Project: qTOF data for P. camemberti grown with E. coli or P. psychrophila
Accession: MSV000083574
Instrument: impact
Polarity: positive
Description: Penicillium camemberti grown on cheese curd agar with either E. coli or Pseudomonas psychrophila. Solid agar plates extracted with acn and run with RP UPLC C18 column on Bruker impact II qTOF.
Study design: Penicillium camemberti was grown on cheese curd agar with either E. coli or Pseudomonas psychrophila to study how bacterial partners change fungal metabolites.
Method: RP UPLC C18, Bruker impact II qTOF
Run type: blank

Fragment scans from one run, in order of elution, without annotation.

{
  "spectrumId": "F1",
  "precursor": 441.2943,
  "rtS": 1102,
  "msms": {"101.070": 26, "253.101": 25, "255.122": 29, "335.248": 33, "341.363": 26, "368.160": 29, "374.096": 30, "375.177": 36, "380.323": 35, "401.267": 31, "407.370": 29, "416.254": 27, "423.291": 35, "428.322": 34, "438.213": 27, "438.238": 46, "438.287": 58, "439.199": 42, "439.292": 125, "439.332": 130, "439.394": 50, "441.295": 999}
}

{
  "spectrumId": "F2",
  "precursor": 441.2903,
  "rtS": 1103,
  "msms": {"101.071": 36, "113.131": 45, "165.111": 42, "199.129": 31, "226.951": 42, "270.298": 28, "315.183": 29, "387.141": 41, "402.418": 27, "424.356": 29, "427.306": 47, "427.353": 39, "428.310": 40, "428.372": 30, "438.208": 35, "438.239": 31, "438.289": 26, "438.406": 27, "439.187": 34, "439.233": 94, "439.265": 57, "439.291": 48, "439.326": 72, "439.385": 57, "441.295": 999}
}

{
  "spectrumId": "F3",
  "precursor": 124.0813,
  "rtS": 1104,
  "msms": {"83.060": 999, "84.043": 267, "85.074": 258, "105.952": 394, "107.061": 408}
}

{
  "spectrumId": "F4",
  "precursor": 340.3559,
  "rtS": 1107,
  "msms": {"111.123": 102, "135.116": 90, "153.065": 87, "162.098": 93, "238.132": 87, "255.291": 75, "268.271": 113, "277.181": 87, "296.020": 116, "296.079": 99, "299.156": 119, "301.075": 195, "302.075": 107, "303.076": 81, "311.141": 157, "321.314": 96, "322.315": 154, "323.313": 107, "325.198": 105, "325.269": 78, "338.109": 180, "338.189": 357, "338.268": 250, "338.339": 787, "338.390": 78, "340.356": 999}
}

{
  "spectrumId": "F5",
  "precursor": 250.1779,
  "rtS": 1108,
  "msms": {"87.049": 44, "97.098": 26, "101.059": 63, "124.091": 46, "125.088": 52, "139.038": 21, "144.102": 25, "150.101": 76, "157.137": 25, "167.093": 22, "169.965": 27, "178.100": 25, "179.989": 23, "182.150": 51, "183.167": 23, "184.994": 34, "188.992": 20, "192.107": 29, "193.201": 34, "194.089": 24, "202.144": 154, "203.158": 24, "204.148": 30, "228.966": 21, "232.061": 25, "232.153": 35, "235.152": 21, "235.168": 31, "248.052": 54, "248.124": 61, "248.148": 440, "248.220": 40, "250.177": 999}
}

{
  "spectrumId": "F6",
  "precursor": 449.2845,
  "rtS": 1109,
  "msms": {"95.048": 50, "95.084": 54, "97.023": 46, "97.064": 46, "98.034": 113, "111.040": 104, "115.043": 44, "127.036": 152, "128.040": 45, "133.099": 65, "142.062": 69, "155.066": 75, "156.076": 46, "157.079": 56, "157.144": 46, "167.994": 45, "178.072": 44, "185.129": 45, "198.125": 64, "207.115": 46, "215.087": 72, "230.893": 57, "278.107": 47, "283.045": 45, "312.225": 54, "337.157": 55, "377.208": 62, "378.347": 46, "379.211": 64, "391.203": 49, "419.181": 51, "434.287": 50, "446.376": 49, "447.288": 147, "447.377": 86, "449.284": 999}
}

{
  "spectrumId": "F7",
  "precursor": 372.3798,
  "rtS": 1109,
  "msms": {"125.151": 58, "227.123": 79, "265.191": 128, "269.225": 64, "304.969": 85, "313.176": 58, "325.327": 109, "329.217": 70, "331.199": 76, "337.209": 125, "348.133": 79, "355.067": 82, "355.191": 73, "355.236": 73, "356.070": 109, "370.162": 79, "370.198": 79, "370.257": 295, "370.352": 112, "370.374": 103, "370.425": 125, "372.383": 999}
}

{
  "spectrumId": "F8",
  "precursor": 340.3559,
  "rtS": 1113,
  "msms": {"113.095": 38, "172.104": 30, "184.171": 33, "212.100": 34, "213.202": 30, "255.295": 30, "265.210": 31, "296.198": 35, "297.286": 69, "299.159": 30, "301.073": 55, "301.253": 32, "302.079": 39, "304.303": 34, "307.170": 36, "311.140": 43, "338.128": 35, "338.187": 111, "338.212": 59, "338.282": 33, "338.305": 33, "338.339": 266, "340.354": 999}
}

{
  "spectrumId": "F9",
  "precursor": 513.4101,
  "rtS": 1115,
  "msms": {"87.090": 44, "101.057": 47, "125.086": 41, "163.078": 62, "175.129": 38, "215.142": 43, "300.194": 41, "311.311": 44, "312.311": 47, "382.141": 47, "419.409": 36, "487.373": 40, "510.389": 52, "510.432": 40, "510.486": 49, "511.049": 40, "511.079": 57, "511.179": 46, "511.211": 43, "511.252": 97, "511.316": 43, "511.366": 55, "511.400": 158, "511.430": 131, "513.411": 999}
}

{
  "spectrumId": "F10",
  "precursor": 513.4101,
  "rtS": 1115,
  "msms": {"83.083": 87, "85.103": 139, "89.060": 97, "89.073": 91, "93.069": 94, "95.084": 178, "97.101": 142, "101.070": 110, "107.091": 110, "124.131": 103, "145.061": 110, "146.073": 97, "161.128": 110, "199.109": 113, "201.145": 120, "209.093": 97, "212.146": 97, "213.123": 81, "215.138": 226, "225.070": 81, "227.113": 113, "231.136": 91, "235.090": 84, "249.105": 113, "267.272": 94, "285.276": 113, "287.158": 116, "323.116": 87, "349.234": 113, "364.256": 84, "389.242": 84, "487.370": 97, "510.307": 110, "510.375": 116, "511.398": 126, "513.407": 999}
}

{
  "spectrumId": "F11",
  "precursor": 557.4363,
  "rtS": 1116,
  "msms": {"101.070": 105, "130.158": 150, "144.140": 119, "169.047": 68, "301.273": 150, "329.158": 82, "371.099": 73, "373.098": 78, "391.188": 87, "495.126": 82, "517.443": 91, "520.367": 137, "541.395": 155, "554.257": 82, "554.296": 110, "554.421": 146, "554.876": 128, "555.110": 50, "555.225": 141, "555.273": 192, "555.402": 224, "555.448": 91, "557.432": 999}
}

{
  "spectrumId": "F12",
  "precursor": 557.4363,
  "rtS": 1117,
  "msms": {"74.096": 142, "101.060": 109, "102.126": 133, "103.073": 175, "106.072": 170, "111.039": 85, "119.086": 170, "123.037": 156, "133.083": 133, "142.058": 189, "150.044": 95, "154.135": 114, "156.073": 128, "175.156": 170, "215.145": 142, "219.061": 90, "223.062": 123, "237.117": 151, "253.086": 180, "269.968": 76, "288.152": 156, "305.133": 104, "354.107": 90, "354.971": 104, "387.093": 104, "387.169": 85, "393.910": 95, "453.168": 151, "484.312": 80, "489.351": 109, "511.356": 80, "526.461": 90, "554.346": 104, "555.414": 151, "557.435": 999}
}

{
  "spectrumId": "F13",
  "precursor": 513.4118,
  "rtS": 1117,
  "msms": {"102.063": 32, "102.078": 22, "156.082": 25, "215.159": 31, "233.084": 20, "274.244": 22, "296.289": 25, "298.305": 19, "310.300": 37, "369.205": 28, "383.278": 20, "426.210": 17, "427.290": 29, "469.345": 16, "495.339": 20, "510.296": 16, "510.356": 28, "510.416": 17, "510.500": 16, "510.833": 19, "511.268": 70, "511.324": 40, "511.397": 137, "511.492": 29, "513.409": 999}
}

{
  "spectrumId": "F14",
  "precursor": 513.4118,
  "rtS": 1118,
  "msms": {"83.086": 65, "97.100": 84, "101.076": 81, "105.067": 123, "112.048": 65, "119.086": 58, "123.041": 70, "123.110": 65, "131.076": 107, "136.085": 77, "139.071": 70, "139.114": 84, "145.070": 91, "163.113": 60, "189.080": 70, "215.093": 86, "215.140": 200, "230.155": 79, "251.050": 74, "267.267": 153, "277.178": 60, "296.317": 72, "307.151": 63, "310.310": 63, "311.293": 84, "315.121": 60, "348.201": 60, "349.217": 65, "360.289": 63, "369.167": 70, "375.267": 72, "405.260": 60, "510.308": 174, "511.405": 112, "511.533": 84, "513.409": 999}
}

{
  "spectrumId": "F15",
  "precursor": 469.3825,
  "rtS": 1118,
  "msms": {"59.059": 180, "69.069": 236, "85.106": 192, "87.048": 192, "101.068": 199, "105.043": 174, "108.085": 230, "112.012": 304, "121.103": 223, "134.094": 223, "149.058": 230, "159.118": 310, "162.102": 292, "163.149": 236, "173.091": 279, "188.115": 242, "203.144": 192, "215.140": 527, "217.151": 186, "268.263": 174, "273.224": 180, "276.164": 323, "281.909": 192, "285.201": 217, "288.174": 161, "289.142": 192, "289.894": 174, "291.126": 217, "301.175": 217, "369.248": 192, "409.204": 174, "420.263": 161, "447.134": 223, "467.367": 180, "467.434": 211, "469.383": 999}
}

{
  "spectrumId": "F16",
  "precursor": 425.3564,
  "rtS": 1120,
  "msms": {"85.100": 13, "113.133": 31, "117.094": 20, "150.105": 13, "155.177": 13, "204.123": 16, "241.171": 15, "242.249": 25, "256.268": 40, "257.270": 22, "261.066": 38, "335.106": 28, "339.179": 15, "366.235": 18, "378.155": 18, "383.225": 13, "422.365": 17, "422.395": 29, "423.205": 54, "423.235": 40, "423.273": 42, "423.319": 22, "423.343": 59, "425.357": 999}
}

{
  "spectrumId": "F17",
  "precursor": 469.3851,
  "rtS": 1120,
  "msms": {"101.070": 77, "130.096": 34, "211.202": 51, "233.152": 55, "304.913": 42, "342.250": 32, "353.231": 64, "357.165": 119, "412.258": 66, "429.214": 32, "430.222": 49, "431.079": 32, "451.786": 28, "466.435": 34, "467.188": 53, "467.229": 76, "467.253": 102, "467.297": 83, "467.362": 76, "467.405": 113, "467.439": 49, "469.384": 999}
}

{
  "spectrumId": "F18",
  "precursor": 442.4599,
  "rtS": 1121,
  "msms": {"74.074": 41, "105.072": 37, "138.067": 40, "162.087": 30, "166.075": 25, "255.206": 25, "361.256": 42, "400.150": 37, "403.295": 43, "407.147": 31, "415.206": 25, "427.304": 72, "427.336": 41, "427.366": 31, "439.442": 25, "440.147": 41, "440.180": 31, "440.253": 45, "440.330": 121, "440.410": 32, "440.442": 25, "442.460": 999}
}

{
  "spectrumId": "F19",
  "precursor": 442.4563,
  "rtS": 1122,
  "msms": {"249.145": 19, "257.272": 29, "279.088": 21, "299.107": 24, "300.170": 30, "316.180": 22, "316.263": 20, "322.308": 48, "366.234": 21, "380.392": 23, "393.328": 23, "416.701": 30, "427.299": 184, "428.324": 34, "428.359": 20, "439.339": 20, "439.499": 41, "440.236": 46, "440.265": 25, "440.330": 121, "440.409": 28, "440.444": 42, "442.460": 999}
}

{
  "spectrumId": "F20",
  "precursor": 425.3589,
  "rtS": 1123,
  "msms": {"101.069": 61, "169.192": 93, "185.112": 130, "213.107": 65, "239.150": 61, "240.235": 61, "256.261": 175, "283.314": 86, "342.359": 86, "357.181": 58, "365.222": 112, "406.373": 47, "407.340": 56, "409.384": 51, "422.287": 63, "422.370": 179, "422.401": 47, "423.156": 51, "423.187": 233, "423.208": 91, "423.284": 168, "423.347": 114, "423.445": 63, "425.359": 999}
}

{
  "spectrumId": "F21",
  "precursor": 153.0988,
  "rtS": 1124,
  "msms": {"95.058": 627, "110.073": 646, "111.072": 646, "111.088": 235, "112.110": 725, "124.085": 999, "135.084": 372, "135.151": 549, "136.085": 705, "151.100": 960}
}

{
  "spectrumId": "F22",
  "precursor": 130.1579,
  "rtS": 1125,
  "msms": {"62.929": 10, "73.028": 20, "74.095": 93, "86.095": 70, "87.093": 23, "88.048": 19, "91.026": 7, "103.954": 66, "113.069": 23, "121.965": 75, "130.158": 999}
}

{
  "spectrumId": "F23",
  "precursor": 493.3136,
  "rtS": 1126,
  "msms": {"82.071": 162, "83.009": 934, "95.085": 153, "96.087": 166, "98.033": 559, "109.099": 157, "112.048": 999, "116.054": 204, "119.082": 208, "121.096": 171, "127.036": 162, "141.063": 157, "142.059": 643, "142.111": 204, "143.082": 157, "155.067": 661, "159.060": 157, "167.051": 199, "171.063": 171, "175.132": 199, "199.092": 236, "200.104": 213, "225.072": 153, "232.088": 162, "236.141": 157, "243.118": 601, "255.122": 190, "268.241": 199, "271.146": 153, "345.178": 236, "361.229": 250, "394.170": 157, "421.212": 199, "491.340": 162, "491.439": 245, "493.309": 578}
}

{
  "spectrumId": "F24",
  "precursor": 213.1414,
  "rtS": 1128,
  "msms": {"59.064": 13, "70.064": 28, "111.118": 34, "114.092": 20, "121.101": 9, "133.056": 30, "153.090": 16, "155.108": 22, "166.099": 35, "169.158": 19, "173.102": 22, "195.122": 29, "197.113": 32, "211.100": 29, "213.144": 999}
}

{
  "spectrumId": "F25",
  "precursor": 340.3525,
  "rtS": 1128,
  "msms": {"95.085": 33, "99.080": 44, "100.094": 39, "207.124": 44, "231.082": 64, "243.108": 28, "265.253": 62, "295.147": 42, "298.081": 28, "300.173": 55, "301.074": 108, "303.250": 45, "304.301": 32, "313.115": 30, "317.191": 30, "321.313": 32, "323.960": 30, "327.200": 49, "338.192": 120, "338.281": 29, "338.305": 43, "338.340": 216, "340.355": 999}
}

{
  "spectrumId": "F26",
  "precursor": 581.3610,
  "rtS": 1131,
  "msms": {"98.034": 59, "99.079": 74, "111.040": 59, "112.050": 95, "122.055": 34, "126.065": 37, "127.037": 97, "140.081": 33, "141.050": 42, "142.058": 121, "143.035": 33, "155.069": 48, "156.073": 45, "169.082": 32, "170.087": 37, "171.060": 112, "186.082": 74, "199.088": 97, "200.099": 155, "215.089": 35, "217.093": 38, "230.112": 53, "231.112": 34, "243.119": 163, "251.113": 32, "273.125": 37, "287.145": 45, "303.142": 57, "315.173": 35, "331.173": 55, "347.165": 102, "349.142": 32, "375.195": 64, "447.289": 66, "509.275": 49, "581.363": 999}
}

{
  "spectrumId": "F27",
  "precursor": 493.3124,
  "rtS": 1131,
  "msms": {"68.994": 279, "82.075": 186, "98.033": 552, "102.138": 203, "105.035": 203, "112.048": 418, "113.049": 157, "123.113": 168, "124.079": 267, "125.058": 163, "131.082": 186, "142.060": 598, "143.065": 174, "155.068": 604, "156.091": 192, "158.080": 215, "163.053": 174, "170.097": 197, "171.063": 743, "172.067": 192, "174.047": 215, "199.093": 238, "211.142": 163, "215.083": 470, "216.098": 203, "221.038": 157, "243.117": 221, "244.121": 174, "267.109": 180, "310.065": 238, "312.177": 157, "325.183": 186, "326.188": 197, "451.286": 203, "491.336": 180, "493.311": 999}
}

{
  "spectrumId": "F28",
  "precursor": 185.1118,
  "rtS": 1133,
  "msms": {"57.934": 999, "57.954": 153, "59.930": 135, "62.928": 106, "69.032": 147, "77.036": 264, "85.940": 159, "89.038": 135, "99.093": 135, "106.905": 176, "114.032": 223, "116.969": 129, "118.965": 182, "128.055": 65, "128.961": 447, "130.063": 329, "141.056": 123, "142.063": 276, "143.075": 135, "145.074": 188, "150.949": 112, "154.065": 182, "158.956": 71, "166.063": 223, "172.058": 123}
}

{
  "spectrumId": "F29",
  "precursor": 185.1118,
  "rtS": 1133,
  "msms": {"57.935": 999, "59.929": 806, "62.928": 500, "69.042": 146, "73.929": 246, "76.931": 233, "85.940": 173, "92.051": 206, "100.953": 173, "104.050": 260, "115.053": 240, "126.966": 260, "128.058": 186, "136.111": 160, "180.067": 100}
}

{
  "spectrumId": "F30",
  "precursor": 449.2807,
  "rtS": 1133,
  "msms": {"68.023": 45, "71.088": 48, "73.040": 48, "83.009": 63, "83.089": 45, "95.084": 87, "97.099": 48, "98.033": 78, "99.036": 48, "111.041": 143, "112.049": 77, "127.035": 228, "130.053": 77, "140.082": 45, "156.075": 67, "163.148": 52, "177.062": 57, "209.082": 55, "215.089": 65, "220.097": 55, "243.119": 96, "244.164": 48, "260.140": 45, "268.114": 55, "318.215": 46, "337.158": 262, "337.183": 126, "339.168": 50, "377.190": 73, "378.223": 51, "392.270": 50, "400.357": 50, "417.211": 48, "447.291": 75, "447.374": 96, "449.286": 999}
}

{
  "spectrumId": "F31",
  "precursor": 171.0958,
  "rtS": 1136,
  "msms": {"111.091": 36, "112.038": 39, "112.056": 48, "113.090": 47, "116.972": 48, "130.094": 36, "130.964": 34, "150.101": 31, "154.120": 29, "155.106": 26, "171.098": 999}
}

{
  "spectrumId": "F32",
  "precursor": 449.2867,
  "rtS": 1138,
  "msms": {"83.011": 70, "95.045": 135, "96.083": 52, "98.032": 76, "111.040": 223, "119.084": 38, "127.038": 51, "128.042": 39, "141.050": 78, "143.083": 53, "148.034": 38, "155.065": 65, "156.075": 66, "171.077": 44, "187.085": 61, "195.178": 46, "199.089": 95, "200.099": 68, "215.089": 100, "217.194": 58, "241.098": 40, "244.136": 48, "270.122": 38, "281.184": 46, "283.136": 52, "306.193": 43, "327.150": 63, "337.164": 73, "340.205": 54, "353.182": 51, "373.187": 39, "377.192": 73, "385.138": 40, "420.267": 38, "422.198": 67, "449.283": 999}
}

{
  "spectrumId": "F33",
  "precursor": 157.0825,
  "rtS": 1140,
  "msms": {"90.976": 190, "97.077": 39, "97.118": 19, "98.108": 28, "100.073": 25, "101.068": 30, "102.094": 21, "137.067": 14, "139.049": 22, "143.973": 28, "155.162": 26, "157.083": 999}
}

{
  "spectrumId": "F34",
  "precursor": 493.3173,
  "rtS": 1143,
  "msms": {"69.024": 119, "81.068": 336, "83.010": 255, "97.028": 140, "101.068": 162, "102.131": 119, "112.048": 684, "124.073": 183, "127.038": 221, "142.059": 506, "144.061": 162, "155.067": 999, "170.091": 136, "171.062": 565, "174.048": 123, "177.091": 128, "185.074": 128, "199.096": 289, "200.102": 145, "214.119": 140, "217.081": 145, "222.101": 208, "242.104": 183, "243.118": 553, "252.082": 132, "259.111": 230, "266.088": 174, "273.108": 149, "273.148": 149, "288.174": 128, "300.177": 145, "335.132": 217, "354.210": 264, "381.186": 153, "410.190": 157, "493.313": 421}
}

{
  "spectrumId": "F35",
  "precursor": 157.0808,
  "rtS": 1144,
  "msms": {"73.077": 27, "74.060": 19, "85.040": 34, "90.946": 9, "90.975": 238, "95.104": 13, "96.063": 26, "98.081": 29, "111.054": 17, "113.055": 23, "114.124": 18, "115.108": 20, "128.080": 24, "135.968": 23, "157.083": 999}
}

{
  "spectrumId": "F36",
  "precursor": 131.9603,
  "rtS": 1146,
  "msms": {"62.928": 225, "64.930": 33, "73.022": 46, "74.095": 81, "86.034": 61, "86.095": 999, "87.103": 83, "89.083": 53, "92.047": 86, "103.955": 329, "105.951": 215, "111.057": 61, "115.072": 119, "121.966": 243, "123.966": 114, "130.158": 175, "131.961": 784}
}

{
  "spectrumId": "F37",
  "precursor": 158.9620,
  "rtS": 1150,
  "msms": {"59.061": 26, "70.064": 26, "73.075": 31, "86.098": 24, "90.976": 999, "92.981": 20, "98.094": 24, "99.078": 22, "99.091": 35, "100.083": 20, "101.094": 25, "115.978": 20, "123.116": 29, "134.974": 25, "135.971": 33, "157.083": 25, "158.964": 25}
}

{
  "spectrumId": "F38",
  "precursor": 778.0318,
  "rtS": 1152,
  "msms": {"775.051": 42, "775.553": 59, "776.058": 30, "778.031": 999}
}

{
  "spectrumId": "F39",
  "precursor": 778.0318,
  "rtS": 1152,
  "msms": {"99.080": 6, "157.120": 7, "778.031": 999}
}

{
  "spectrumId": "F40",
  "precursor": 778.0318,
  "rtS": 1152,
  "msms": {"756.508": 60, "757.009": 33, "757.510": 18, "758.012": 10, "778.032": 999}
}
